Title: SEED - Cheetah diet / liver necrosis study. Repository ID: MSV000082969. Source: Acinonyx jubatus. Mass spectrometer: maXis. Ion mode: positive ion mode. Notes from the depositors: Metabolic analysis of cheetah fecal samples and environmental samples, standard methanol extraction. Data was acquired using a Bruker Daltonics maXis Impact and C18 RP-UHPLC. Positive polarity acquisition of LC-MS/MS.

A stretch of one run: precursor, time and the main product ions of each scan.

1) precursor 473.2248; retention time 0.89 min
323.1494 (36)
322.1411 (65)
294.1430 (82)
232.1497 (35)
224.0747 (113)
223.0720 (999)
213.0853 (36)
196.0771 (65)
195.0770 (634)
166.0515 (32)
161.0755 (53)
133.0812 (30)
120.0460 (50)
116.0717 (156)

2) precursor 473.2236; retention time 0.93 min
322.1447 (140)
294.1457 (95)
260.1364 (29)
224.0744 (151)
223.0715 (999)
213.0909 (49)
196.0807 (109)
195.0777 (626)
179.0815 (30)
166.0518 (52)
161.0732 (29)
157.0974 (36)
156.0663 (27)
116.0706 (135)

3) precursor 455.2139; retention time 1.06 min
294.1493 (54)
224.0768 (140)
223.0715 (999)
196.0795 (62)
195.0771 (714)
176.9914 (31)
149.0728 (53)
136.0623 (153)
133.0767 (41)
132.0671 (141)
122.0598 (32)

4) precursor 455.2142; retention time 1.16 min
322.1407 (45)
294.1433 (75)
260.1412 (21)
232.1449 (41)
224.0751 (156)
223.0724 (999)
213.0840 (31)
196.0800 (77)
195.0767 (696)
167.0802 (20)
166.0532 (26)
161.0700 (25)
122.0614 (40)
116.0715 (150)

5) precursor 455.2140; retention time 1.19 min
322.1394 (62)
294.1439 (100)
241.0842 (24)
232.1438 (27)
224.0756 (120)
223.0719 (999)
213.0876 (33)
196.0803 (68)
195.0768 (878)
167.0808 (34)
166.0495 (26)
161.0715 (32)
122.0601 (35)
116.0710 (107)

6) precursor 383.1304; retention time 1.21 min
243.0339 (37)
242.0348 (27)
241.0367 (217)
240.0276 (33)
239.0249 (236)
225.0281 (331)
224.0339 (98)
223.0289 (999)
222.0161 (31)
221.0126 (458)
212.0158 (25)
160.0946 (39)
159.0928 (76)
144.0822 (46)

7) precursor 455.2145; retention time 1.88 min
437.2092 (37)
362.8393 (38)
322.1377 (98)
294.1450 (142)
278.1453 (48)
224.0734 (126)
223.0715 (999)
195.0773 (626)
149.0726 (45)
122.0604 (40)
116.0716 (145)

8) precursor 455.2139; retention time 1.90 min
322.1405 (89)
295.1501 (41)
294.1461 (102)
232.1416 (38)
224.0733 (228)
223.0718 (999)
197.0809 (49)
196.0811 (63)
195.0758 (704)
141.0704 (42)
133.0783 (52)
116.0705 (171)

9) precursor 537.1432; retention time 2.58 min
390.0925 (25)
389.0927 (77)
372.0841 (99)
371.0793 (435)
259.0497 (127)
242.0421 (117)
241.0390 (719)
224.0322 (105)
223.0285 (999)
209.0093 (21)
206.0230 (94)
205.0175 (682)
173.0920 (22)

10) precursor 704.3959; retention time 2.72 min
644.0117 (137)
589.3314 (120)
572.3232 (197)
571.3242 (520)
490.2672 (88)
473.2627 (285)
472.2563 (977)
446.2609 (73)
445.2622 (306)
444.2622 (999)
374.1877 (212)
373.1870 (958)
345.1917 (415)
173.0911 (81)

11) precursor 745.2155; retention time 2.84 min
745.2162 (999)
738.3344 (35)
644.0154 (40)
622.0289 (41)
580.3144 (39)
343.1648 (38)
219.0838 (38)
177.0556 (126)
173.0923 (62)
129.1019 (36)
90.0552 (39)

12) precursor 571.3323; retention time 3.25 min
569.2572 (121)
470.2036 (106)
245.1084 (69)
227.1793 (109)
215.1429 (105)
213.0985 (62)
199.1796 (93)
181.0511 (999)
179.0733 (71)
173.0923 (82)
155.0843 (101)
116.0728 (111)
86.0960 (122)
84.0461 (74)

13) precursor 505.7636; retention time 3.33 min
474.2544 (57)
373.2095 (106)
267.1472 (64)
256.0698 (159)
255.0650 (999)
227.1064 (75)
215.1401 (66)
199.1077 (54)
173.1306 (39)
157.1007 (39)
147.1131 (40)
121.0853 (46)
120.0804 (363)
86.0981 (74)

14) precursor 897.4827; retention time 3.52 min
897.4836 (999)
670.3320 (237)
669.3375 (536)
651.3350 (97)
523.2667 (148)
522.2692 (520)
504.2620 (95)
494.2710 (238)
423.1993 (357)
334.1850 (105)
235.1200 (149)
229.1544 (112)
189.0872 (133)
173.0934 (125)

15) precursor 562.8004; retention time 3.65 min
370.1365 (53)
259.1038 (55)
241.0938 (53)
217.0833 (73)
216.1430 (91)
215.1398 (999)
214.1200 (128)
211.1473 (51)
186.1250 (48)
183.1507 (67)
172.0719 (111)
169.1353 (44)
155.0465 (47)
70.0671 (155)

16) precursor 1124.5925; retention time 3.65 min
1124.5970 (999)
911.4653 (192)
910.4652 (380)
701.3292 (234)
700.3273 (798)
684.3007 (173)
683.3020 (584)
682.3223 (126)
666.2798 (115)
601.2603 (125)
584.2342 (101)
426.2809 (120)
425.2759 (556)
215.1402 (677)

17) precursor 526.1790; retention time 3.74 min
523.3725 (31)
521.1708 (55)
505.1593 (71)
504.1674 (216)
503.1622 (999)
487.1503 (45)
486.1552 (168)
485.1530 (555)
467.1392 (29)
423.2058 (62)
405.1962 (113)
387.1844 (108)
369.1750 (87)
196.9425 (30)

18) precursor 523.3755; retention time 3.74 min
521.1766 (46)
505.1729 (44)
504.1676 (197)
503.1628 (999)
486.1566 (64)
485.1513 (502)
467.1339 (33)
423.2017 (52)
405.1962 (125)
387.1864 (62)
369.1777 (96)
351.1638 (45)
232.9629 (34)
196.9450 (65)

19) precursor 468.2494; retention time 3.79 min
468.2449 (70)
466.2914 (47)
346.1814 (35)
345.1771 (222)
344.1725 (999)
343.1671 (223)
311.1652 (33)
286.1631 (40)
285.1607 (195)
271.1383 (32)
225.1406 (42)
197.1259 (36)
179.0958 (36)
121.0875 (40)

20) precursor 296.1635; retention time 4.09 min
285.1592 (702)
283.1438 (287)
270.1319 (244)
269.1317 (354)
225.1401 (225)
212.1291 (189)
211.1230 (497)
180.1019 (213)
164.0713 (618)
136.0760 (331)
126.0865 (174)
125.0846 (697)
124.0772 (999)
110.0608 (653)

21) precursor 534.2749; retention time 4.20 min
483.2595 (276)
482.2493 (352)
481.2465 (999)
465.2536 (366)
464.2440 (118)
463.2339 (539)
448.2446 (150)
447.2434 (552)
446.2415 (143)
445.2260 (391)
430.2388 (175)
429.2324 (478)
411.2210 (264)
393.2141 (122)

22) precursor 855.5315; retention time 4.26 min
855.5292 (999)
838.5331 (84)
837.5165 (161)
466.2839 (57)
465.2795 (169)
448.2755 (216)
447.2717 (806)
445.2578 (116)
431.2769 (76)
429.2305 (111)
371.2602 (62)
355.2631 (57)
354.2527 (61)
353.2475 (102)

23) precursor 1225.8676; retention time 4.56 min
818.5858 (51)
817.5819 (93)
800.5742 (28)
799.5720 (54)
392.2886 (57)
391.2849 (213)
375.2809 (37)
374.2781 (269)
373.2745 (999)
357.2709 (30)
356.2674 (218)
355.2642 (845)
337.2536 (33)

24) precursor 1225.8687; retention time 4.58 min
818.5838 (37)
817.5847 (49)
799.5697 (34)
392.2897 (43)
391.2852 (158)
375.2784 (43)
374.2772 (246)
373.2740 (999)
357.2712 (23)
356.2666 (207)
355.2636 (824)
337.2564 (35)

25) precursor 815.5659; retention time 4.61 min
408.2824 (93)
407.2792 (322)
391.2751 (52)
390.2729 (267)
389.2687 (933)
373.2681 (60)
372.2630 (257)
371.2585 (999)
355.2603 (74)
354.2523 (138)
353.2481 (522)
336.2443 (40)
335.2380 (127)
317.2251 (30)

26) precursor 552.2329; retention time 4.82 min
512.2062 (137)
511.2053 (639)
509.1932 (117)
494.1971 (206)
493.1950 (741)
491.1824 (126)
431.2515 (288)
429.2302 (124)
414.2431 (370)
413.2392 (999)
411.2198 (257)
396.2296 (164)
395.2285 (734)
393.2133 (280)

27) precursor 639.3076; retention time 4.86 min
639.3046 (200)
461.2033 (131)
444.1995 (181)
443.1932 (706)
431.1812 (124)
429.1688 (192)
425.1808 (142)
371.2609 (591)
354.2542 (213)
353.2519 (999)
335.2400 (453)
317.2303 (180)
301.1590 (218)
271.1711 (242)

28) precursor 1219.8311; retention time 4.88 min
814.5595 (139)
813.5564 (240)
795.5461 (56)
408.2850 (50)
407.2831 (215)
390.2762 (265)
389.2723 (999)
372.2656 (113)
371.2613 (457)
354.2540 (226)
353.2512 (839)
336.2442 (44)
335.2403 (154)
271.1720 (66)

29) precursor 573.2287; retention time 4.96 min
571.2543 (35)
529.2161 (48)
511.1943 (34)
493.1962 (59)
475.3269 (35)
451.1634 (33)
449.1474 (296)
448.1404 (999)
363.1057 (37)
283.0619 (246)
167.0932 (36)
166.0861 (270)
164.9230 (113)
142.9397 (39)

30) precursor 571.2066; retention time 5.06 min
571.2076 (145)
449.1394 (109)
448.1370 (399)
447.1314 (999)
446.1251 (92)
445.2240 (62)
444.2143 (56)
283.0607 (55)
